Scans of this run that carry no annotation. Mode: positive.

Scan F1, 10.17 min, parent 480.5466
{"mz_values": [137.063,179.064,200.953,210.127,218.924,226.962,254.109,277.133,301.158,336.313,357.273,406.359,422.258,424.236,440.118,441.288,479.010,480.550], "intensity_values": [15,15,13,9,15,8,11,11,10,10,9,8,10,8,13,8,9,100]}

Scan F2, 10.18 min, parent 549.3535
{"mz_values": [142.941,158.967,186.922,200.960,216.920,226.949,230.918,275.119,303.182,329.238,386.246,481.267,533.352,542.747,546.392,547.393,547.471,549.359], "intensity_values": [28,10,9,17,8,9,6,9,8,12,9,12,8,8,10,11,8,100]}

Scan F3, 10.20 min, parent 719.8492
{"mz_values": [226.951,242.927,244.930,265.957,309.203,362.925,378.909,430.908,447.907,448.913,463.882,582.334,649.261,651.287,652.296,652.337,688.456,717.588], "intensity_values": [100,36,16,17,18,18,18,25,17,20,17,16,17,31,19,18,17,17]}

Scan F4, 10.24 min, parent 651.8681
{"mz_values": [106.964,122.094,129.987,158.961,200.951,226.949,242.923,243.943,265.967,315.948,362.922,377.975,378.913,378.943,392.919,531.350,586.455,618.601], "intensity_values": [13,10,13,12,18,100,18,10,14,12,11,13,11,12,11,15,11,13]}

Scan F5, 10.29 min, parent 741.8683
{"mz_values": [158.963,165.919,200.950,226.951,232.909,244.918,259.906,265.960,268.951,336.934,345.126,375.299,401.935,404.913,447.901,472.904,519.245,566.878], "intensity_values": [27,27,67,87,35,20,20,74,22,100,24,20,35,49,20,30,25,22]}

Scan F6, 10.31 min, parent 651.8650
{"mz_values": [106.950,129.987,155.069,158.959,158.997,174.939,200.950,216.924,226.952,242.930,245.825,249.187,265.960,336.924,355.237,531.356,633.456,649.469], "intensity_values": [25,36,22,20,22,38,25,23,100,44,23,21,21,69,30,39,22,22]}

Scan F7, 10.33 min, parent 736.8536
{"mz_values": [158.963,226.950,265.963,300.140,343.951,353.255,362.929,378.920,430.907,430.939,559.330,566.890,601.243,652.902,666.299,666.351,712.404,733.513], "intensity_values": [28,100,17,21,19,19,55,16,42,41,16,30,19,18,21,18,20,16]}

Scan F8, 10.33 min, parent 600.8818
{"mz_values": [90.982,150.130,158.967,194.082,226.951,243.943,259.919,294.938,298.972,362.924,380.312,395.892,430.910,431.897,498.897,500.920,566.872,570.341], "intensity_values": [9,11,10,11,100,9,9,9,9,22,12,10,10,10,11,9,10,10]}

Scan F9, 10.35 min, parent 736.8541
{"mz_values": [226.948,242.935,265.953,294.937,362.927,430.912,462.872,472.883,498.898,500.907,566.893,634.880,665.302,669.183,672.414,689.307,702.871,728.821], "intensity_values": [100,20,23,35,33,54,19,21,28,21,45,19,22,20,24,21,41,19]}

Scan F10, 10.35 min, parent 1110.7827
{"mz_values": [158.960,200.946,226.952,270.972,344.922,362.925,362.994,430.913,498.905,540.911,634.884,702.867,770.862,808.490,829.293,835.304,838.837,927.781], "intensity_values": [35,20,100,20,24,22,31,51,33,26,24,47,38,21,23,20,22,21]}

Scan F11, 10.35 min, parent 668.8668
{"mz_values": [158.959,172.120,175.961,226.952,229.218,352.900,362.920,362.951,378.904,394.891,401.942,430.915,466.229,467.924,507.247,535.256,602.400,666.320], "intensity_values": [48,16,16,100,16,16,60,29,16,17,17,41,16,18,21,16,26,19]}

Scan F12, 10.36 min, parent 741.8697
{"mz_values": [158.963,200.952,201.953,226.949,240.114,265.966,336.926,354.910,363.920,379.915,380.242,400.104,404.916,430.906,444.932,472.895,530.364,674.088], "intensity_values": [29,42,15,100,17,54,72,25,17,16,16,16,67,18,16,20,16,15]}

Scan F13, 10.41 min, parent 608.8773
{"mz_values": [90.977,129.987,132.990,158.963,159.965,164.918,184.890,197.976,200.950,201.953,226.952,265.964,270.995,314.895,336.925,362.931,472.902,606.435], "intensity_values": [10,7,12,27,9,7,8,8,100,10,37,12,13,7,19,8,8,8]}

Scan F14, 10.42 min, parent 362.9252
{"mz_values": [90.973,104.967,107.086,135.078,158.964,159.969,161.021,163.147,177.125,179.144,226.948,230.057,231.070,232.059,242.049,249.116,361.238,361.385], "intensity_values": [12,9,11,10,100,14,12,13,10,10,51,14,12,9,13,9,10,11]}

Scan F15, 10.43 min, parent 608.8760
{"mz_values": [158.966,160.968,193.083,197.977,200.952,201.957,226.953,255.940,265.965,285.300,312.302,336.927,337.923,362.927,363.928,375.944,576.872,606.428], "intensity_values": [21,11,11,12,100,21,31,9,19,11,12,54,9,9,9,9,10,9]}

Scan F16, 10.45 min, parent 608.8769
{"mz_values": [129.983,135.050,158.961,197.978,200.953,201.963,226.950,227.943,265.960,266.006,336.929,397.398,401.937,404.930,472.896,474.955,605.506,607.344], "intensity_values": [11,12,17,11,42,14,12,10,35,12,100,12,13,24,22,11,11,11]}

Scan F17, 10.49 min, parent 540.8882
{"mz_values": [129.986,142.937,158.963,197.980,200.952,201.951,202.948,226.947,243.937,265.965,267.968,270.982,298.178,303.217,336.926,338.938,409.292,502.493], "intensity_values": [24,21,30,12,100,9,10,11,9,13,10,10,11,9,9,9,9,10]}

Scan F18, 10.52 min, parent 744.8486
{"mz_values": [44.935,158.958,200.953,226.948,245.008,265.959,270.979,294.938,310.931,336.927,362.930,382.189,404.914,446.905,472.899,558.352,608.875,676.861], "intensity_values": [17,18,100,69,19,39,17,19,23,83,33,18,26,19,19,16,33,16]}

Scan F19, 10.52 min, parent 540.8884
{"mz_values": [129.985,133.023,133.981,138.062,140.137,158.973,200.027,200.952,201.957,226.953,227.969,239.963,265.964,268.968,336.928,403.228,447.889,505.819], "intensity_values": [14,12,12,13,12,27,12,100,12,39,13,15,32,13,45,14,12,14]}

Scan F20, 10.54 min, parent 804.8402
{"mz_values": [158.964,226.951,243.937,266.990,270.982,294.946,362.924,430.910,436.175,462.888,498.892,590.511,666.334,669.373,703.862,770.847,771.866,774.495], "intensity_values": [19,100,19,16,17,16,71,63,16,18,22,19,26,16,16,31,17,17]}

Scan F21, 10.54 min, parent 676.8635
{"mz_values": [158.963,200.950,219.133,226.951,265.959,268.928,311.925,336.921,362.921,401.931,403.941,404.917,430.912,447.913,469.922,472.894,473.914,556.913], "intensity_values": [45,43,23,50,23,22,21,100,50,37,21,47,27,31,35,94,23,21]}

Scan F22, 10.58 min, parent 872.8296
{"mz_values": [158.961,226.950,265.977,294.947,311.142,393.302,420.873,430.917,430.981,436.863,462.961,498.901,566.896,600.877,605.903,672.859,702.851,735.850], "intensity_values": [42,100,14,17,18,16,12,22,16,13,17,29,20,13,26,14,17,15]}

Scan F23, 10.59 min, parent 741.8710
{"mz_values": [200.953,226.952,265.963,267.967,268.123,336.925,337.936,362.925,401.925,404.919,420.893,430.910,469.918,472.907,503.891,511.942,540.394,633.842], "intensity_values": [58,100,49,15,16,84,16,26,17,24,17,14,19,14,18,15,14,14]}

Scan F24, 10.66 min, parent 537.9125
{"mz_values": [129.985,130.992,132.983,158.965,197.975,200.950,200.985,213.161,221.965,224.936,226.956,242.925,265.960,275.148,401.267,408.914,501.365,536.339], "intensity_values": [14,12,10,47,13,100,10,10,10,13,19,14,17,12,10,12,10,11]}

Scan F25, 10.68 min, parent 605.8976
{"mz_values": [128.957,129.988,132.963,158.964,200.952,217.917,221.970,226.951,264.948,265.960,326.186,335.204,336.927,361.173,472.788,537.308,537.343,603.393], "intensity_values": [20,33,15,29,100,16,17,56,17,50,18,19,27,19,17,25,19,21]}

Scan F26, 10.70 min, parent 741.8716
{"mz_values": [129.988,200.950,226.951,227.949,265.961,266.957,333.955,336.678,336.925,362.927,378.885,378.913,401.936,404.924,421.894,472.899,488.205,541.907], "intensity_values": [32,23,53,20,100,18,48,18,69,41,18,23,32,37,19,20,20,18]}

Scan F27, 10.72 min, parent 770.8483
{"mz_values": [158.969,226.951,227.957,230.970,267.130,280.093,294.939,323.138,362.928,363.928,364.919,369.167,422.889,430.916,431.926,432.926,498.909,566.889], "intensity_values": [6,100,7,4,5,4,15,5,92,8,4,5,5,54,5,5,7,6]}

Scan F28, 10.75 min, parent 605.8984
{"mz_values": [129.986,158.967,197.970,200.952,226.951,245.090,245.230,265.967,268.929,294.927,309.134,336.932,342.205,369.195,393.308,537.318,538.325,603.408], "intensity_values": [21,22,14,100,35,12,10,18,13,12,12,10,12,11,13,55,14,10]}

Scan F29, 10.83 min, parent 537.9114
{"mz_values": [129.984,162.938,200.952,226.955,249.150,261.137,265.017,265.963,266.970,266.982,300.299,301.058,321.177,362.930,393.248,496.277,502.351,535.344], "intensity_values": [93,20,100,45,21,29,24,25,19,30,18,20,24,20,20,25,20,25]}

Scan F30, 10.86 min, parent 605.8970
{"mz_values": [129.987,158.965,200.952,201.020,226.950,265.963,268.947,277.147,284.286,294.948,336.922,337.066,379.917,385.176,460.012,498.919,549.277,603.399], "intensity_values": [11,13,94,15,100,38,11,12,12,11,26,11,14,11,11,11,15,17]}

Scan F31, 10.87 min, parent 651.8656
{"mz_values": [158.966,200.957,226.953,242.927,243.936,264.920,265.966,310.932,315.136,315.185,329.231,336.942,362.933,379.909,393.292,648.432,648.579,649.567], "intensity_values": [16,25,100,27,15,16,32,14,15,13,14,14,21,14,15,20,18,19]}

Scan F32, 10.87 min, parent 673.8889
{"mz_values": [129.987,197.970,200.951,205.192,218.921,226.953,227.953,265.961,336.927,362.923,371.278,378.902,401.923,404.929,430.909,472.929,516.755,545.938], "intensity_values": [19,37,98,16,20,62,16,52,100,16,16,18,15,24,25,20,17,15]}

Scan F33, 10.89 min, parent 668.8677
{"mz_values": [158.966,226.952,227.959,265.955,294.933,332.101,336.935,362.929,378.898,393.229,430.915,498.897,567.908,583.503,634.872,641.841,665.484,666.491], "intensity_values": [35,100,11,11,23,14,12,49,11,10,37,19,11,11,18,13,12,17]}

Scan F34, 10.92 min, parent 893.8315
{"mz_values": [158.965,201.952,226.952,245.937,265.957,266.880,336.929,352.899,362.930,404.921,420.885,430.913,472.910,488.892,489.275,608.316,662.447,755.928], "intensity_values": [48,22,100,21,21,22,27,42,40,20,22,53,21,27,21,22,24,21]}

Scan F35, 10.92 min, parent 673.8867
{"mz_values": [129.986,158.965,200.954,226.950,230.955,234.888,265.960,270.979,327.035,336.930,362.927,363.936,404.914,430.922,468.980,511.916,603.413,670.395], "intensity_values": [33,19,78,74,15,14,100,20,15,40,14,14,39,16,20,14,15,31]}

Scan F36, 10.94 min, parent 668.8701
{"mz_values": [158.963,226.951,294.942,345.181,362.929,364.931,379.920,394.915,430.918,431.925,447.901,498.902,499.910,500.893,566.853,566.895,566.940,634.880], "intensity_values": [9,100,8,7,29,6,7,9,38,12,7,9,9,13,9,9,9,15]}

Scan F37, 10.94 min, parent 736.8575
{"mz_values": [158.965,177.117,226.953,227.954,228.950,295.945,325.065,362.927,366.891,381.299,430.914,431.915,474.968,499.903,566.885,634.892,665.251,702.868], "intensity_values": [46,16,100,21,21,14,13,37,12,24,26,27,16,14,36,18,13,30]}

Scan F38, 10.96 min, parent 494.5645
{"mz_values": [158.967,175.956,226.950,242.277,261.152,270.307,270.336,311.243,323.971,355.142,434.395,435.217,435.333,453.325,476.469,483.217,491.300,494.565], "intensity_values": [10,5,11,4,6,4,5,5,4,3,4,5,5,4,3,7,5,100]}

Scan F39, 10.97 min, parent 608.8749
{"mz_values": [130.987,158.966,200.951,226.950,242.924,265.958,268.951,270.977,333.948,336.926,362.917,362.950,378.908,404.916,424.144,447.904,566.881,606.478], "intensity_values": [19,15,77,74,27,51,17,33,21,100,15,20,16,81,15,28,14,14]}

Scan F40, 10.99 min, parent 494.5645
{"mz_values": [158.965,174.952,197.978,226.947,242.283,256.077,271.313,294.178,318.799,356.712,357.148,358.165,359.220,393.237,413.248,449.338,477.265,494.566], "intensity_values": [15,7,6,6,6,5,5,5,8,4,4,4,5,4,6,4,6,100]}

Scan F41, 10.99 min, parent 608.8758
{"mz_values": [129.985,147.129,158.962,177.130,200.953,226.953,265.963,270.970,282.148,336.930,337.928,362.865,401.934,404.913,405.901,430.915,451.124,606.340], "intensity_values": [33,19,59,21,74,56,45,22,17,100,31,23,38,60,20,31,17,19]}

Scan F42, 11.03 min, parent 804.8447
{"mz_values": [158.963,211.085,226.950,226.988,268.941,294.939,362.928,365.927,393.299,407.265,430.910,431.913,498.898,566.887,567.906,628.899,702.870,770.863], "intensity_values": [22,15,100,19,16,20,21,14,17,15,36,15,27,47,17,15,38,18]}

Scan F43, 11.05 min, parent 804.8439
{"mz_values": [158.961,226.952,227.952,228.965,294.938,362.929,430.915,431.906,437.182,514.038,550.479,566.892,634.863,669.178,702.858,703.884,791.015,801.689], "intensity_values": [22,100,19,14,25,35,30,11,13,12,15,21,15,14,15,18,12,19]}

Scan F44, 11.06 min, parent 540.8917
{"mz_values": [130.992,134.997,158.966,174.939,197.105,197.975,197.997,200.952,203.067,226.950,265.959,266.970,298.917,480.531,501.981,538.489,539.020,539.348], "intensity_values": [11,9,18,9,8,20,11,100,11,23,12,13,12,9,12,9,15,12]}

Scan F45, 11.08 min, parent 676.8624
{"mz_values": [158.963,200.956,226.948,265.963,267.970,268.961,333.952,336.925,362.926,404.913,434.889,448.925,469.935,472.906,515.890,540.910,569.073,658.155], "intensity_values": [32,24,91,44,18,19,18,100,78,49,16,16,20,35,25,22,21,16]}

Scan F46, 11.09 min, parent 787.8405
{"mz_values": [158.961,200.952,226.949,265.970,294.943,310.907,311.931,362.930,378.905,379.921,394.298,401.942,430.914,447.915,598.849,608.870,639.491,785.617], "intensity_values": [29,36,100,31,34,25,20,58,39,29,21,22,35,25,22,30,24,26]}

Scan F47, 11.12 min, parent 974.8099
{"mz_values": [158.964,226.953,227.953,294.937,362.927,430.915,431.927,498.900,499.912,565.499,566.886,567.889,634.880,641.127,702.877,706.933,770.837,838.883], "intensity_values": [22,100,21,19,66,87,24,99,24,16,89,33,60,14,22,15,16,17]}

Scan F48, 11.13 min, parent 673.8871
{"mz_values": [130.987,158.961,197.975,200.950,226.951,243.931,265.961,266.957,312.301,336.931,362.911,362.937,401.945,404.918,472.888,606.887,607.427,670.636], "intensity_values": [15,42,15,66,98,13,100,23,14,44,14,16,19,18,13,18,17,14]}

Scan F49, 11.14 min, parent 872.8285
{"mz_values": [216.926,226.951,227.955,294.937,352.907,362.931,430.914,436.867,498.880,498.909,531.942,566.899,634.890,734.872,770.833,771.286,801.685,838.813], "intensity_values": [26,100,24,35,30,44,29,27,25,36,24,72,39,25,31,27,25,25]}

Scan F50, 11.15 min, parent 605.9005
{"mz_values": [96.982,129.988,158.961,159.972,197.977,198.942,200.951,226.951,249.178,262.266,265.962,294.977,301.206,337.222,391.292,416.897,441.927,516.129], "intensity_values": [17,20,52,19,47,20,100,94,16,18,73,16,29,17,18,18,20,17]}

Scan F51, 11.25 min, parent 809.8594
{"mz_values": [150.125,158.962,174.941,200.955,226.951,265.961,336.922,336.956,362.922,401.939,404.330,404.914,459.899,471.067,472.901,498.902,566.876,777.138], "intensity_values": [28,34,21,29,100,53,34,21,51,38,21,39,20,24,25,22,19,24]}

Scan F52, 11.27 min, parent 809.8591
{"mz_values": [150.130,158.965,218.914,226.949,227.953,265.960,333.940,336.923,362.923,404.913,408.241,430.910,469.933,471.952,472.899,537.929,729.900,736.841], "intensity_values": [44,41,25,62,26,67,59,71,100,45,25,73,36,26,44,31,25,25]}

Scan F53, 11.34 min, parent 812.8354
{"mz_values": [89.021,150.127,226.951,252.143,265.959,294.937,304.282,469.930,498.889,537.890,540.886,541.892,605.909,606.918,608.868,608.906,634.873,702.905], "intensity_values": [19,100,52,18,44,20,18,41,30,29,32,33,30,22,22,30,23,20]}

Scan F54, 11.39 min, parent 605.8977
{"mz_values": [129.987,136.009,158.963,197.976,200.952,216.927,226.949,227.959,248.124,255.937,265.963,266.967,336.945,404.960,508.279,519.254,559.011,603.373], "intensity_values": [20,13,17,14,34,16,33,13,19,15,100,13,24,14,17,15,13,15]}

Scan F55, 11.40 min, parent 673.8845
{"mz_values": [129.987,158.961,174.936,197.978,200.954,226.953,264.929,265.963,267.960,308.008,333.951,336.924,338.976,362.926,378.899,404.916,420.873,605.918], "intensity_values": [12,17,14,20,83,100,12,50,20,14,14,57,12,24,12,13,15,13]}

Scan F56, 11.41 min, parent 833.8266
{"mz_values": [135.002,158.963,226.950,242.926,421.910,430.915,431.923,491.941,498.907,515.908,557.896,559.910,566.889,617.089,634.873,694.847,702.869,828.773], "intensity_values": [14,14,100,17,14,14,20,16,18,16,17,15,37,15,24,15,24,16]}

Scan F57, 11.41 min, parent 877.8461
{"mz_values": [158.960,217.114,226.950,311.928,336.931,362.930,401.934,404.928,430.916,469.934,472.897,498.891,537.909,540.893,605.892,608.878,627.868,710.844], "intensity_values": [25,16,100,14,16,45,34,15,31,26,21,15,15,14,18,23,14,14]}

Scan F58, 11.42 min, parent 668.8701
{"mz_values": [158.963,226.950,228.956,249.153,294.936,336.934,357.833,362.928,395.900,396.296,423.166,430.913,446.911,537.224,566.896,635.889,637.901,666.462], "intensity_values": [43,100,11,14,43,11,12,59,11,14,12,37,12,12,14,15,12,11]}

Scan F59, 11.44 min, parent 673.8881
{"mz_values": [136.051,153.053,158.964,197.975,200.951,221.973,226.948,265.963,303.979,336.926,362.942,393.237,421.906,425.367,430.908,580.922,648.444,671.594], "intensity_values": [14,18,31,16,100,12,68,66,13,34,15,14,13,13,21,14,19,15]}

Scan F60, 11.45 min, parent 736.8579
{"mz_values": [158.964,216.920,226.950,294.936,328.014,362.931,430.912,447.900,474.915,498.904,550.436,566.893,567.893,634.864,661.544,692.351,702.866,703.871], "intensity_values": [29,11,100,10,11,40,45,15,13,20,11,43,12,15,11,11,21,16]}

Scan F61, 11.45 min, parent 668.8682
{"mz_values": [90.978,158.963,226.952,227.951,232.089,242.923,244.976,270.975,294.930,362.928,380.226,430.913,464.885,474.971,498.891,566.891,570.117,634.882], "intensity_values": [12,37,100,11,12,10,11,12,20,58,10,64,14,11,16,22,11,15]}

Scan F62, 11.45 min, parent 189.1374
{"mz_values": [119.059,134.097,136.967,148.112,149.120,150.128,159.092,160.106,160.133,162.111,171.103,172.107,173.106,174.105,174.133,175.117], "intensity_values": [10,100,5,15,48,14,7,13,11,11,13,9,12,13,13,16]}

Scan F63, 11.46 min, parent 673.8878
{"mz_values": [90.980,158.956,172.115,195.101,200.952,209.078,226.952,227.950,242.925,265.958,294.936,307.916,333.915,336.926,393.232,402.033,446.898,542.875], "intensity_values": [15,28,17,17,36,14,85,15,14,100,21,16,18,34,22,19,17,15]}

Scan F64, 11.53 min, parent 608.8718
{"mz_values": [151.078,200.953,226.950,265.957,270.975,336.925,362.930,363.928,404.913,407.062,430.918,430.985,446.888,470.952,502.884,570.918,605.389,606.408], "intensity_values": [23,44,63,100,22,86,46,19,72,16,21,28,19,21,16,21,18,18]}

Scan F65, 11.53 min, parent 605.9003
{"mz_values": [129.987,132.988,142.942,158.962,200.953,221.967,226.951,232.910,239.963,265.963,266.825,266.963,294.933,310.924,336.928,539.645,603.442,603.556], "intensity_values": [30,16,18,57,100,17,67,16,18,51,16,16,17,16,31,16,18,16]}

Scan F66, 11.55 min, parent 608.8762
{"mz_values": [132.981,158.963,197.964,198.974,200.951,201.955,226.957,265.961,270.978,290.114,294.944,310.910,331.782,336.927,341.178,362.927,378.908,570.861], "intensity_values": [9,18,11,9,100,10,24,10,14,10,19,9,10,16,11,10,9,9]}

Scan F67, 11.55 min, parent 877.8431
{"mz_values": [158.959,226.952,228.958,242.930,265.964,333.953,336.926,352.895,362.928,401.937,404.920,430.923,469.920,538.920,540.892,566.884,676.869,701.000], "intensity_values": [37,100,18,37,66,21,25,18,45,52,21,54,41,23,42,22,19,21]}

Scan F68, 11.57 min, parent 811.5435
{"mz_values": [135.108,150.128,151.127,158.968,200.949,226.952,265.962,294.934,336.929,362.924,404.918,405.919,430.917,469.922,472.900,474.937,610.892,811.545], "intensity_values": [24,42,23,19,32,68,58,19,21,44,68,29,49,24,35,21,20,100]}

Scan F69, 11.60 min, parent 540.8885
{"mz_values": [129.987,133.986,158.962,158.980,173.080,197.972,200.951,201.952,226.950,243.938,265.954,267.290,268.952,270.010,409.016,449.090,476.253,539.354], "intensity_values": [33,17,14,12,14,31,100,12,15,19,12,14,20,12,17,12,15,19]}

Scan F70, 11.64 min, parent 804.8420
{"mz_values": [158.963,226.951,227.939,227.960,229.010,251.176,295.931,362.923,364.922,430.916,444.931,498.910,566.883,568.872,608.885,620.102,634.883,770.846], "intensity_values": [15,100,19,17,17,16,16,48,18,50,19,22,57,15,19,17,23,34]}

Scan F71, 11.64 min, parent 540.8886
{"mz_values": [129.987,158.964,198.959,200.950,226.949,227.954,265.962,268.947,269.954,270.980,297.137,333.966,336.929,375.938,379.927,465.215,514.890,539.273], "intensity_values": [19,27,19,100,30,21,42,15,16,22,16,15,49,15,16,17,15,17]}

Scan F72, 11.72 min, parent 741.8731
{"mz_values": [158.963,200.952,226.954,234.998,265.963,266.971,285.108,294.942,336.926,362.924,364.924,369.194,402.162,430.915,461.131,470.943,472.900,566.878], "intensity_values": [25,60,50,17,100,17,15,21,53,16,15,14,14,19,16,16,16,19]}

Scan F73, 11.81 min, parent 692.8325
{"mz_values": [158.963,200.946,216.921,218.919,218.946,226.948,243.939,270.977,294.936,350.961,352.896,353.909,367.088,417.891,421.908,430.931,472.908,498.902], "intensity_values": [57,25,28,21,11,100,13,16,22,13,19,11,13,11,14,11,14,13]}

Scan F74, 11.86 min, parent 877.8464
{"mz_values": [158.962,200.949,217.103,218.110,226.949,228.956,265.956,294.947,336.929,362.925,401.940,404.927,430.909,469.929,491.340,498.897,540.894,799.825], "intensity_values": [21,20,100,19,49,21,42,17,17,34,22,25,47,38,15,20,20,15]}

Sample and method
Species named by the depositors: Scleractinia
Mass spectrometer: maXis
Preparation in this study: Scrapings from ARMS units extracted and analysed by LC-MS/MS on a Bruker maXis qTOF.
Run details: material: ARMS unit scrapings; setting: coral reef with pH gradient, Papua New Guinea; method: maXis qTOF LC-MS
Project: Papua New Guinea pH gradient ARMS
MassIVE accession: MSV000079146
